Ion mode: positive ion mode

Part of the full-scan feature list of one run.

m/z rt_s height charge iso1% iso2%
102.015 267 7.1e0 - - -
804.086 268 1.3e1 - - -
115.963 268 1.0e1 - - -
110.020 269 1.6e1 - - -
611.155 269 1.6e1 - - -
186.955 269 3.3e1 - - -
145.930 270 9.1e0 - - -
113.963 270 5.6e1 - - -
771.223 270 2.5e1 - - -
565.161 271 1.6e1 - - -
102.092 272 2.8e1 - - -
716.145 272 1.6e1 - - -
279.169 272 3.9e1 - - -
566.155 272 8.1e0 - - -
169.974 273 1.4e1 - - -
593.167 273 2.0e1 - - -
171.993 273 1.2e1 - - -
100.508 273 9.9e0 - - -
130.008 275 8.1e0 - - -
182.980 275 1.7e1 - - -
111.522 275 9.1e0 - - -
145.926 276 9.1e0 - - -
115.970 277 1.3e1 - - -
577.166 277 2.0e1 - - -
159.964 279 1.5e1 - - -
110.020 279 1.1e1 - - -
323.128 279 4.5e1 - - -
111.982 279 2.0e1 - - -
171.997 279 8.3e0 - - -
468.239 280 4.2e1 - - -
137.059 280 2.1e1 - - -
114.971 280 9.1e0 - - -
559.153 280 9.1e0 - - -
156.980 280 9.1e0 - - -
609.180 281 1.8e1 - - -
165.058 281 3.3e1 - - -
596.168 281 1.4e1 - - -
540.251 281 1.3e1 - - -
331.160 282 3.9e1 - - -
102.095 283 2.4e1 - - -
155.000 284 2.0e1 - - -
171.993 285 1.1e1 - - -
139.021 285 6.9e0 - - -
112.959 285 1.1e1 - - -
112.019 286 1.8e1 - - -
111.518 286 7.1e0 - - -
110.018 286 1.7e1 - - -
186.959 287 4.2e1 - - -
182.975 287 1.7e1 - - -
355.119 288 1.1e1 - - -
145.933 288 1.5e1 - - -
102.011 289 9.1e0 - - -
111.984 290 1.5e1 - - -
143.961 290 1.3e1 - - -
578.155 290 1.3e1 - - -
100.509 290 1.2e1 - - -
158.003 290 1.6e1 - - -
855.142 291 4.3e1 - - -
833.211 291 1.7e1 - - -
679.097 292 2.8e1 - - -
797.672 292 2.3e1 - - -
793.196 292 3.3e1 - - -
413.073 292 2.1e1 - - -
1564.366 292 1.9e1 - - -
809.147 292 1.3e1 - - -
824.599 292 8.3e0 - - -
565.146 293 1.3e1 - - -
185.986 294 9.1e0 - - -
385.130 294 5.4e1 - - -
112.958 294 1.3e1 - - -
347.082 295 3.1e1 - - -
102.093 295 2.3e1 - - -
142.973 296 7.1e0 - - -
158.000 296 1.6e1 - - -
145.933 297 1.9e1 - - -
112.962 297 9.7e0 - - -
201.004 299 1.4e1 - - -
700.183 300 2.9e1 - - -
112.016 300 2.4e1 - - -
185.986 300 9.1e0 - - -
570.311 301 8.1e0 - - -
738.114 302 1.8e1 - - -
111.519 303 8.1e0 - - -
128.953 303 5.1e1 - - -
655.189 303 2.6e1 - - -
611.183 304 1.9e1 - - -
114.969 304 1.2e1 - - -
185.987 305 7.5e0 - - -
580.187 305 7.1e0 - - -
115.967 306 1.7e1 - - -
145.934 306 1.5e1 - - -
115.961 306 1.4e1 - - -
186.957 307 3.7e1 - - -
112.955 307 1.3e1 - - -
110.021 307 1.2e1 - - -
145.927 307 1.1e1 - - -
569.197 308 3.1e1 - - -
351.082 308 1.5e1 - - -
787.205 308 4.8e1 - - -
351.074 308 1.7e1 - - -
789.235 308 8.1e0 - - -
801.230 309 4.6e1 - - -
182.987 309 1.3e1 - - -
100.509 310 1.3e1 - - -
159.967 310 1.2e1 - - -
155.002 310 2.4e1 - - -
110.017 310 1.6e1 - - -
185.985 311 1.1e1 - - -
114.973 312 1.6e1 - - -
128.951 312 4.3e1 - - -
171.995 312 1.0e1 - - -
110.022 314 1.3e1 - - -
191.139 314 1.2e1 - - -
130.006 314 8.1e0 - - -
105.033 315 3.0e1 - - -
142.959 315 8.1e0 - - -
112.960 316 1.3e1 - - -
158.001 316 1.5e1 - - -
111.526 316 9.1e0 - - -
201.008 317 1.8e1 - - -
159.963 317 9.1e0 - - -
184.980 317 9.3e0 - - -
525.129 318 3.1e1 - - -
156.969 318 1.3e1 - - -
332.072 318 9.9e0 - - -
829.184 319 4.7e1 - - -
182.991 319 1.5e1 - - -
100.505 320 9.1e0 - - -
469.039 320 7.1e0 - - -
393.193 321 1.4e1 - - -
195.140 321 2.7e1 - - -
158.005 321 1.7e1 - - -
182.980 321 1.7e1 - - -
267.081 322 1.1e1 - - -
115.965 322 1.8e1 - - -
815.236 322 9.1e0 - - -
186.959 323 3.9e1 - - -
169.979 324 1.5e1 - - -
139.985 324 1.4e1 - - -
111.523 325 1.1e1 - - -
130.965 326 5.6e1 - - -
128.952 326 4.6e1 - - -
185.983 326 9.1e0 - - -
184.984 326 7.1e0 - - -
258.889 327 7.2e0 - - -
186.958 329 4.7e1 - - -
117.935 329 1.1e1 - - -
741.209 329 9.1e0 - - -
142.960 329 1.4e1 - - -
147.968 329 7.1e0 - - -
112.016 330 2.0e1 - - -
100.511 330 1.0e1 - - -
145.951 331 7.2e0 - - -
771.206 331 5.2e1 - - -
746.203 331 2.2e1 - - -
546.040 331 7.2e0 - - -
169.977 332 1.5e1 - - -
759.196 332 1.3e1 - - -
156.965 332 1.0e1 - - -
184.981 332 8.1e0 - - -
515.158 332 4.0e1 - - -
145.933 333 1.5e1 - - -
285.176 333 1.1e1 - - -
102.091 333 2.6e1 - - -
715.194 334 2.8e1 - - -
835.282 334 2.3e1 - - -
110.019 334 2.1e1 - - -
557.195 334 1.5e1 - - -
186.961 334 3.6e1 - - -
154.997 335 2.5e1 - - -
171.996 335 1.3e1 - - -
137.991 337 6.8e0 - - -
111.982 337 2.0e1 - - -
149.952 337 7.1e0 - - -
659.203 338 5.2e1 - - -
159.970 338 1.0e1 - - -
468.238 338 2.3e1 - - -
171.992 338 1.6e1 - - -
111.519 338 1.1e1 - - -
115.967 339 1.7e1 - - -
158.006 339 2.1e1 - - -
145.927 339 1.0e1 - - -
236.936 340 9.3e0 - - -
567.177 341 5.0e1 - - -
126.957 341 1.0e1 - - -
740.192 341 9.1e0 - - -
201.008 342 1.4e1 - - -
741.205 342 4.5e1 - - -
743.209 343 9.1e0 - - -
182.977 344 2.2e1 - - -
285.167 344 2.2e1 - - -
143.955 344 1.2e1 - - -
145.933 345 1.8e1 - - -
143.962 345 9.6e0 - - -
241.877 345 7.1e0 - - -
128.954 346 5.5e1 - - -
114.976 346 1.4e1 - - -
117.966 346 7.3e0 - - -
117.938 347 8.1e0 - - -
741.215 347 9.7e0 - - -
142.962 347 8.5e0 - - -
413.030 348 2.0e1 - - -
110.020 348 1.6e1 - - -
579.139 348 5.5e1 - - -
115.965 349 1.6e1 - - -
112.961 349 1.3e1 - - -
128.951 349 5.7e1 - - -
102.092 349 2.3e1 - - -
110.015 351 2.0e1 - - -
227.027 352 2.6e1 - - -
149.951 352 9.1e0 - - -
210.028 352 8.7e0 - - -
182.984 353 1.4e1 - - -
143.960 353 1.2e1 - - -
111.983 354 1.8e1 - - -
233.984 354 1.3e1 - - -
126.955 354 1.0e1 - - -
145.931 355 1.5e1 - - -
358.139 356 2.1e1 - - -
138.980 357 7.6e0 - - -
1465.573 357 7.1e0 - - -
182.980 358 1.5e1 - - -
169.982 358 1.4e1 - - -
102.093 358 2.2e1 - - -
1209.661 358 1.1e1 - - -
100.512 359 1.0e1 - - -
130.006 359 7.1e0 - - -
158.005 359 1.5e1 - - -
112.015 360 4.0e1 - - -
110.018 360 2.3e1 - - -
201.009 360 1.5e1 - - -
145.924 360 1.0e1 - - -
117.963 360 8.1e0 - - -
193.128 360 7.1e0 - - -
111.981 361 2.0e1 - - -
112.963 361 1.2e1 - - -
182.989 362 1.6e1 - - -
114.972 362 1.4e1 - - -
155.000 362 2.3e1 - - -
158.002 363 1.5e1 - - -
659.202 364 1.9e1 - - -
115.963 364 1.7e1 - - -
143.968 365 8.8e0 - - -
527.160 366 1.4e1 - - -
117.955 366 7.1e0 - - -
570.344 367 1.8e1 - - -
115.968 367 1.7e1 - - -
629.128 367 3.7e1 - - -
145.930 367 9.1e0 - - -
185.984 368 1.4e1 - - -
630.141 368 1.0e1 - - -
201.007 368 1.3e1 - - -
110.522 369 6.4e0 - - -
186.959 370 5.1e1 - - -
112.019 370 3.3e1 - - -
159.964 371 1.6e1 - - -
143.956 371 1.2e1 - - -
100.009 371 9.1e0 - - -
169.973 372 1.9e1 - - -
114.970 372 1.2e1 - - -
111.518 372 1.1e1 - - -
158.000 373 1.5e1 - - -
114.964 374 1.1e1 - - -
186.957 375 4.2e1 - - -
115.966 375 1.7e1 - - -
159.963 376 1.6e1 - - -
110.021 376 2.3e1 - - -
112.958 376 1.5e1 - - -
689.197 377 2.4e1 - - -
201.002 378 1.6e1 - - -
139.990 379 1.8e1 - - -
236.941 379 8.1e0 - - -
111.518 379 6.8e0 - - -
145.930 380 1.1e1 - - -
186.957 380 3.6e1 - - -
111.978 380 2.1e1 - - -
112.954 380 1.3e1 - - -
154.995 381 3.2e1 - - -
102.015 381 6.7e0 - - -
669.187 381 2.4e1 - - -
110.017 381 2.0e1 - - -
475.129 381 8.1e0 - - -
478.147 382 2.6e1 - - -
117.963 382 9.1e0 - - -
124.954 382 7.1e0 - - -
158.006 383 1.4e1 - - -
112.521 383 7.1e0 - - -
112.017 383 3.4e1 - - -
796.260 384 4.7e1 - - -
102.092 384 2.9e1 - - -
156.968 384 1.5e1 - - -
111.522 386 1.2e1 - - -
130.006 387 1.0e1 - - -
169.977 387 1.7e1 - - -
139.992 387 1.0e1 - - -
165.978 387 8.1e0 - - -
112.959 388 2.3e1 - - -
201.008 388 1.5e1 - - -
171.996 388 1.6e1 - - -
113.012 389 8.2e0 - - -
303.881 390 1.1e1 - - -
143.954 390 1.1e1 - - -
145.933 391 1.7e1 - - -
111.522 392 1.2e1 - - -
112.014 392 3.1e1 - - -
114.972 393 1.4e1 - - -
159.967 394 1.6e1 - - -
1461.801 395 7.1e0 - - -
145.926 395 1.5e1 - - -
130.007 395 1.1e1 - - -
113.018 396 7.1e0 - - -
137.987 396 8.6e0 - - -
115.965 397 2.9e1 - - -
102.092 397 2.4e1 - - -
186.958 397 4.3e1 - - -
154.998 398 2.5e1 - - -
156.968 399 1.5e1 - - -
155.980 399 9.1e0 - - -
117.931 399 9.1e0 - - -
111.986 401 2.3e1 - - -
100.507 402 1.6e1 - - -
171.990 402 1.1e1 - - -
128.951 402 5.4e1 - - -
143.962 402 1.2e1 - - -
100.011 402 8.1e0 - - -
117.961 403 1.3e1 - - -
142.961 403 9.1e0 - - -
111.519 403 8.1e0 - - -
110.517 403 7.1e0 - - -
821.228 405 8.1e0 - - -
171.152 406 7.1e0 - - -
154.997 406 2.8e1 - - -
145.932 406 1.3e1 - - -
158.001 407 1.5e1 - - -
115.961 408 1.7e1 - - -
102.016 409 7.1e0 - - -
139.988 409 1.9e1 - - -
143.962 409 1.4e1 - - -
112.016 410 3.5e1 - - -
142.964 411 9.2e0 - - -
112.962 412 1.8e1 - - -
149.957 412 1.1e1 - - -
159.967 413 1.8e1 - - -
100.510 413 1.6e1 - - -
115.966 413 2.2e1 - - -
145.936 413 1.8e1 - - -
112.520 414 6.8e0 - - -
201.007 415 1.5e1 - - -
117.935 415 8.1e0 - - -
100.010 415 7.1e0 - - -
154.997 416 3.0e1 - - -
171.993 416 1.6e1 - - -
112.956 416 1.5e1 - - -
130.006 417 1.1e1 - - -
140.997 417 7.1e0 - - -
100.007 418 9.1e0 - - -
100.510 418 1.8e1 - - -
186.957 419 4.9e1 - - -
159.967 419 1.4e1 - - -
113.017 420 7.1e0 - - -
115.966 420 2.1e1 - - -
631.162 421 1.1e1 - - -
159.962 422 1.4e1 - - -
201.008 422 1.2e1 - - -
112.960 423 1.7e1 - - -
126.960 423 9.1e0 - - -
156.976 424 1.5e1 - - -
110.522 424 7.1e0 - - -
114.971 424 1.5e1 - - -
165.983 424 7.1e0 - - -
100.507 425 2.1e1 - - -
140.999 425 7.0e0 - - -
241.884 425 2.0e1 - - -
117.952 426 1.4e1 - - -
529.155 426 7.1e0 - - -
528.165 427 3.4e1 - - -
144.984 427 7.1e0 - - -
112.956 427 1.3e1 - - -
130.004 429 6.5e0 - - -
301.078 429 3.9e1 - - -
387.149 429 2.4e1 - - -
167.146 429 1.2e1 - - -
307.086 430 4.4e1 - - -
360.275 430 3.8e1 - - -
374.293 430 3.7e1 - - -
177.126 430 3.1e1 - - -
708.378 430 1.9e1 - - -
107.084 430 9.9e0 - - -
137.989 430 8.1e0 - - -
159.117 430 2.2e1 - - -
362.137 430 1.7e1 - - -
681.427 430 1.4e1 - - -
150.134 430 9.1e0 - - -
159.965 432 1.2e1 - - -
497.145 432 1.7e1 - - -
115.962 434 1.7e1 - - -
100.511 434 1.6e1 - - -
158.001 434 1.4e1 - - -
201.010 434 1.9e1 - - -
112.964 435 1.5e1 - - -
